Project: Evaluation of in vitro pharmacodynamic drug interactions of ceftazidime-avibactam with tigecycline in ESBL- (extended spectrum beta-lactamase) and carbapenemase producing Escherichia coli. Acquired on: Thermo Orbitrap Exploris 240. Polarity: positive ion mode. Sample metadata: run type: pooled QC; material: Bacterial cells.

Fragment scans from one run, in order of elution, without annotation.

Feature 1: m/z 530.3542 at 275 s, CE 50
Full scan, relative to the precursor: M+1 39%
229.155 / 30, 86.096 / 70, 72.081 / 21, 70.065 / 100

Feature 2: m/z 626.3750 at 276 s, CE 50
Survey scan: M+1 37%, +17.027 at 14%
300.115 / 26, 258.776 / 29, 187.143 / 45, 173.128 / 73, 136.076 / 75, 96.108 / 25, 91.054 / 30, 86.097 / 100, 70.064 / 29

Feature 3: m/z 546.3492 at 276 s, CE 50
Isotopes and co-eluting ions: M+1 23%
241.531 / 13, 228.410 / 53, 135.448 / 12, 116.071 / 22, 98.442 / 13, 84.738 / 12, 70.065 / 100

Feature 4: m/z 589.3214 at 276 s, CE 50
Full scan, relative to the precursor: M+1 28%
136.076 / 100, 97.883 / 49, 91.055 / 35, 88.862 / 44, 70.065 / 60

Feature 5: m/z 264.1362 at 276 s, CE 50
71.068 / 36, 70.065 / 100

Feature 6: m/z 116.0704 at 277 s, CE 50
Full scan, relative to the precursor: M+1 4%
116.071 / 20, 70.065 / 100

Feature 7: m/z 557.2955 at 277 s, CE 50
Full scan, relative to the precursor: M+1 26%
204.970 / 32, 181.223 / 28, 103.011 / 26, 70.065 / 100

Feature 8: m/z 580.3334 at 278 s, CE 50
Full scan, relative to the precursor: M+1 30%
458.271 / 18, 420.654 / 20, 366.363 / 15, 356.131 / 19, 319.355 / 17, 163.092 / 15, 138.856 / 17, 128.826 / 17, 70.065 / 100

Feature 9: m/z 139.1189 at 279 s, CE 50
92.110 / 100, 47.053 / 20, 46.064 / 5

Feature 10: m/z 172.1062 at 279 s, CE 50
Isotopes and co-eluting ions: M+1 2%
126.101 / 100, 109.074 / 14

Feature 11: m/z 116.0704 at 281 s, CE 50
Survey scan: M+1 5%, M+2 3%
116.070 / 22, 70.065 / 100

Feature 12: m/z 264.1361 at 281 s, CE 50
71.068 / 35, 70.065 / 100

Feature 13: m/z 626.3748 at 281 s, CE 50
609.685 / 96, 564.566 / 84, 364.776 / 79, 338.990 / 77, 326.308 / 76, 315.156 / 78, 237.110 / 80, 234.889 / 70, 204.901 / 75, 176.199 / 81, 86.097 / 100

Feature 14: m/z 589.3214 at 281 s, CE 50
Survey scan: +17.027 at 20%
398.081 / 76, 136.077 / 83, 86.096 / 100, 70.065 / 94

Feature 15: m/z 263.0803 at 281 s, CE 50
70.065 / 100

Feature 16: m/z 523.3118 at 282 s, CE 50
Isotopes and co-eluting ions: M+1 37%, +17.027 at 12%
197.128 / 19, 120.081 / 100, 86.097 / 18, 70.065 / 34

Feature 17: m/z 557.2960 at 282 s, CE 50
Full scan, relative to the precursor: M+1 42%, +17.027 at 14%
377.986 / 20, 228.427 / 100, 96.367 / 17, 75.518 / 19, 70.065 / 69, 62.429 / 21

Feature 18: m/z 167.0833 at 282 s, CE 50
121.084 / 100, 120.081 / 13, 104.057 / 13

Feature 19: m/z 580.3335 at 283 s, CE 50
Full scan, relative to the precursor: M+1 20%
306.358 / 11, 117.015 / 10, 81.029 / 11, 70.065 / 100

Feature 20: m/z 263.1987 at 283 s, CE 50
70.065 / 100

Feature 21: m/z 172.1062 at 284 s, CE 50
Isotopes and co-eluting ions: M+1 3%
126.101 / 100, 109.074 / 14

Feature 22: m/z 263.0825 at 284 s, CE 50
70.065 / 100

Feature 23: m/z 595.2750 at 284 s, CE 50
264.143 / 9, 263.140 / 9, 187.144 / 4, 168.065 / 5, 71.068 / 12, 70.065 / 100

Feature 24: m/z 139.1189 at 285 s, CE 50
92.110 / 100, 74.086 / 6, 47.053 / 18, 46.064 / 6

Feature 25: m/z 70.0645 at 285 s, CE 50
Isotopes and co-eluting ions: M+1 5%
70.065 / 100, 68.049 / 1, 43.054 / 1, 41.039 / 1

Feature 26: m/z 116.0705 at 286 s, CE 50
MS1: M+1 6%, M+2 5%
116.071 / 21, 70.065 / 100

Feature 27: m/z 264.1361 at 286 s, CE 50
71.068 / 36, 70.065 / 100

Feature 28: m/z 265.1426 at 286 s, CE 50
120.080 / 5, 72.080 / 5, 72.072 / 6, 71.068 / 41, 70.065 / 100

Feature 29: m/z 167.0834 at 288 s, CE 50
121.084 / 100, 120.081 / 15, 104.058 / 13

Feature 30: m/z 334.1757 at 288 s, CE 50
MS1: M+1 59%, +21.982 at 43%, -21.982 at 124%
237.123 / 4, 217.133 / 8, 120.081 / 21, 86.097 / 5, 70.065 / 100

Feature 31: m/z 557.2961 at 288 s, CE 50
409.298 / 83, 349.697 / 62, 211.948 / 71, 120.080 / 65, 70.065 / 100, 62.013 / 71

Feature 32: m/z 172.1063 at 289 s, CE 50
126.101 / 100, 109.074 / 15

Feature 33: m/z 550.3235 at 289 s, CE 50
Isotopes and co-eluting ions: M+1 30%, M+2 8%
302.116 / 6, 263.140 / 21, 211.859 / 5, 175.008 / 8, 80.893 / 6, 70.065 / 100, 58.950 / 5

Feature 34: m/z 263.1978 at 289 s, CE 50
70.065 / 100

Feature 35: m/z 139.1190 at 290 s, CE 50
92.110 / 100, 47.053 / 18, 46.064 / 6

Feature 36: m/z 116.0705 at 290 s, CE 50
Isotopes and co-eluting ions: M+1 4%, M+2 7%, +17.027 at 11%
116.071 / 21, 70.065 / 100

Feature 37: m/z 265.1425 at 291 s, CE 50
120.081 / 4, 72.072 / 5, 71.068 / 45, 70.065 / 100

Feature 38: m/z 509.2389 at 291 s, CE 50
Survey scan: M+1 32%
228.426 / 100, 228.394 / 26, 197.041 / 14, 167.650 / 14, 125.738 / 17, 109.689 / 12, 103.150 / 13, 99.634 / 15, 83.424 / 12, 65.466 / 14, 59.280 / 13, 58.674 / 15

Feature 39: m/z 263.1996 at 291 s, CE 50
70.065 / 100

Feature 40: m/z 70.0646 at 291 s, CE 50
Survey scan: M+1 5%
70.065 / 100, 68.049 / 1, 43.054 / 1, 41.039 / 1

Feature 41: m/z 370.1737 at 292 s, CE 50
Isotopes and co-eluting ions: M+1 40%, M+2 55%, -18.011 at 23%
322.378 / 52, 308.209 / 50, 245.948 / 51, 78.901 / 50, 70.065 / 100

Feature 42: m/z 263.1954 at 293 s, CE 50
70.065 / 100

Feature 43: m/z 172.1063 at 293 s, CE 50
126.101 / 100, 109.074 / 15

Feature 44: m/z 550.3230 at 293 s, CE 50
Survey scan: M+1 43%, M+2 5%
263.140 / 13, 136.076 / 6, 70.065 / 100

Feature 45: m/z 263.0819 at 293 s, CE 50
70.065 / 100

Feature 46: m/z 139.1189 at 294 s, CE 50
92.110 / 100, 47.053 / 20, 46.064 / 7

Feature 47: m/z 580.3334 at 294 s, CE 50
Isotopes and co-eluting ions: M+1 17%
372.119 / 11, 263.138 / 18, 153.048 / 10, 122.927 / 11, 70.065 / 100

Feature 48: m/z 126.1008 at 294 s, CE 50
126.101 / 100, 109.074 / 55, 99.090 / 9, 97.074 / 5

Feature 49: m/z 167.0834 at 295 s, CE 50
121.084 / 100, 120.081 / 14, 104.058 / 14

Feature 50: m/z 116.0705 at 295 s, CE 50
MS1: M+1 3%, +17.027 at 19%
116.071 / 20, 70.065 / 100

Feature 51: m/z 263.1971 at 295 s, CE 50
70.065 / 100

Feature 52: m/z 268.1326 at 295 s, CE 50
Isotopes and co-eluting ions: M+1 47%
222.129 / 29, 205.102 / 10, 136.062 / 20, 131.073 / 26, 130.065 / 100, 120.081 / 57, 119.928 / 8, 119.073 / 33, 118.066 / 18, 105.070 / 14, 103.054 / 28, 91.054 / 19, 79.054 / 19

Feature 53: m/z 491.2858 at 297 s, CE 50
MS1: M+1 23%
159.140 / 37, 120.081 / 76, 103.853 / 35, 70.065 / 100

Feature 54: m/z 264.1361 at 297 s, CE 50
71.068 / 38, 70.065 / 100

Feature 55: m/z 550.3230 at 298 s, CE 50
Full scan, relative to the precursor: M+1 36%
263.139 / 15, 241.936 / 6, 159.004 / 5, 136.076 / 8, 113.051 / 5, 70.065 / 100

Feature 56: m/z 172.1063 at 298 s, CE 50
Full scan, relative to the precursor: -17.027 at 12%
126.101 / 100, 109.074 / 16

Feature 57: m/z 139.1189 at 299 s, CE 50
92.110 / 100, 47.053 / 16, 46.064 / 6

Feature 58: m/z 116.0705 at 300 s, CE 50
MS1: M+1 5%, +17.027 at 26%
116.071 / 19, 70.065 / 100

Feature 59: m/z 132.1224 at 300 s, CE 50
86.096 / 100, 44.049 / 13

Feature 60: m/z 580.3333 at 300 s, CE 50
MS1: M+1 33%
457.644 / 8, 360.243 / 9, 263.139 / 24, 251.561 / 8, 228.424 / 81, 121.485 / 9, 115.556 / 8, 81.217 / 8, 70.065 / 100

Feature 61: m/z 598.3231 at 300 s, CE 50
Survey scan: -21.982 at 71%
410.907 / 6, 263.139 / 15, 118.003 / 6, 70.065 / 100

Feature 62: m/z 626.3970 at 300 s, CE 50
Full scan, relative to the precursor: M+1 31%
456.170 / 39, 397.143 / 45, 329.322 / 35, 256.177 / 72, 218.876 / 36, 197.129 / 100, 70.065 / 74

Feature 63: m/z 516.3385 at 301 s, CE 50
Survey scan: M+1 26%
458.988 / 72, 171.215 / 55, 86.096 / 80, 70.065 / 100

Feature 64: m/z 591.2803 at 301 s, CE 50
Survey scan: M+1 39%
513.789 / 37, 498.197 / 40, 355.902 / 38, 181.837 / 37, 70.065 / 100

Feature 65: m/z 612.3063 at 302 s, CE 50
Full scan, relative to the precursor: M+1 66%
263.140 / 12, 138.076 / 9, 88.910 / 10, 70.065 / 100

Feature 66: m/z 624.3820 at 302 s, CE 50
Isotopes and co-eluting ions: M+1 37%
586.320 / 36, 254.161 / 65, 246.750 / 28, 195.113 / 100, 106.911 / 30, 70.065 / 51

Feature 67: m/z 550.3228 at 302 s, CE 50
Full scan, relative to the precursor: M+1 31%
542.877 / 6, 537.465 / 8, 499.532 / 7, 428.206 / 7, 263.140 / 16, 70.065 / 100

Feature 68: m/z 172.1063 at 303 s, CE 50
126.101 / 100, 109.074 / 12, 61.011 / 11

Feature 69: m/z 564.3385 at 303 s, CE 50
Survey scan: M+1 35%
116.070 / 30, 86.096 / 27, 72.081 / 20, 70.065 / 100

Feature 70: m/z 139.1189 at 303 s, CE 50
92.110 / 100, 47.053 / 19, 46.064 / 7

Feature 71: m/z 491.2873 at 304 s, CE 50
301.682 / 29, 136.075 / 33, 120.080 / 47, 118.935 / 29, 70.065 / 100

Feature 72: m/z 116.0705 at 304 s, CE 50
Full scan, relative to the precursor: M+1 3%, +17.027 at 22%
116.070 / 19, 70.065 / 100

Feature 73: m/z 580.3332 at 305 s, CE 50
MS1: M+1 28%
552.865 / 6, 263.139 / 18, 77.039 / 6, 70.065 / 100

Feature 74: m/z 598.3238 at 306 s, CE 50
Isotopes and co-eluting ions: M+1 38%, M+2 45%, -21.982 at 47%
582.227 / 11, 130.934 / 11, 116.912 / 12, 70.065 / 100

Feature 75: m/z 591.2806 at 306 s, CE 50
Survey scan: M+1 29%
228.413 / 100, 190.958 / 11, 90.256 / 12, 86.624 / 14, 70.065 / 22

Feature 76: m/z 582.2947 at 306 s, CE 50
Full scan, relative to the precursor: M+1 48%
228.408 / 73, 152.298 / 10, 137.549 / 11, 109.341 / 12, 105.474 / 11, 70.065 / 100

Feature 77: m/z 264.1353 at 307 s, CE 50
71.068 / 38, 70.065 / 100

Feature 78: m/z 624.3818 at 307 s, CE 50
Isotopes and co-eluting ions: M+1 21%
305.916 / 39, 212.099 / 37, 195.114 / 100, 146.976 / 36, 70.065 / 61

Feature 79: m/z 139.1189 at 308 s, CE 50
92.110 / 100, 74.087 / 9, 47.053 / 15, 46.064 / 4

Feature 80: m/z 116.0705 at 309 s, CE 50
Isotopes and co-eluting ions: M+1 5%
116.071 / 20, 70.065 / 100

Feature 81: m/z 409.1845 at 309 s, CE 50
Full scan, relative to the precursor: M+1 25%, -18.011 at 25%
409.189 / 100, 341.925 / 54, 121.083 / 88, 120.081 / 97, 110.071 / 85, 86.097 / 58, 70.065 / 85, 56.073 / 62

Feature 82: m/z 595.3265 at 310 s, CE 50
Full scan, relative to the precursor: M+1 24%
342.145 / 98, 276.172 / 100, 266.330 / 57, 259.145 / 83, 120.081 / 80, 70.065 / 57

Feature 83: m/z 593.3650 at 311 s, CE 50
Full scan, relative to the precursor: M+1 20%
531.835 / 34, 396.703 / 32, 276.171 / 100, 259.145 / 82, 167.024 / 26, 120.081 / 42, 101.970 / 30, 91.054 / 66

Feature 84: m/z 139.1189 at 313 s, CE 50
92.110 / 100, 74.087 / 13, 47.053 / 13

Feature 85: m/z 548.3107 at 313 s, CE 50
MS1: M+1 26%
464.528 / 65, 400.975 / 59, 125.022 / 58, 86.097 / 100, 70.065 / 84, 69.090 / 63

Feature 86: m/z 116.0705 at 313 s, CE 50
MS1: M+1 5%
116.071 / 22, 70.065 / 100

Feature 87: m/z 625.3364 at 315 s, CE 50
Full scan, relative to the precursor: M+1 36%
594.639 / 38, 276.170 / 78, 265.316 / 37, 259.145 / 100, 120.080 / 48, 91.055 / 39, 84.081 / 42, 70.065 / 57

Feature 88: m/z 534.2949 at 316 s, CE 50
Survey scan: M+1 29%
360.074 / 43, 297.140 / 45, 292.356 / 37, 72.081 / 68, 70.065 / 100

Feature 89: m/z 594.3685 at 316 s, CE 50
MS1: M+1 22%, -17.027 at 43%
502.654 / 46, 474.163 / 47, 402.233 / 53, 335.335 / 48, 277.174 / 100, 276.171 / 83, 260.147 / 89, 259.143 / 81, 252.936 / 48, 120.081 / 94, 91.055 / 61, 84.081 / 56, 70.065 / 49

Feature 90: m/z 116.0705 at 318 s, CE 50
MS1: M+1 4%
116.071 / 23, 70.065 / 100

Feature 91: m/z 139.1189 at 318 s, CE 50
92.110 / 100, 74.087 / 15, 47.053 / 12
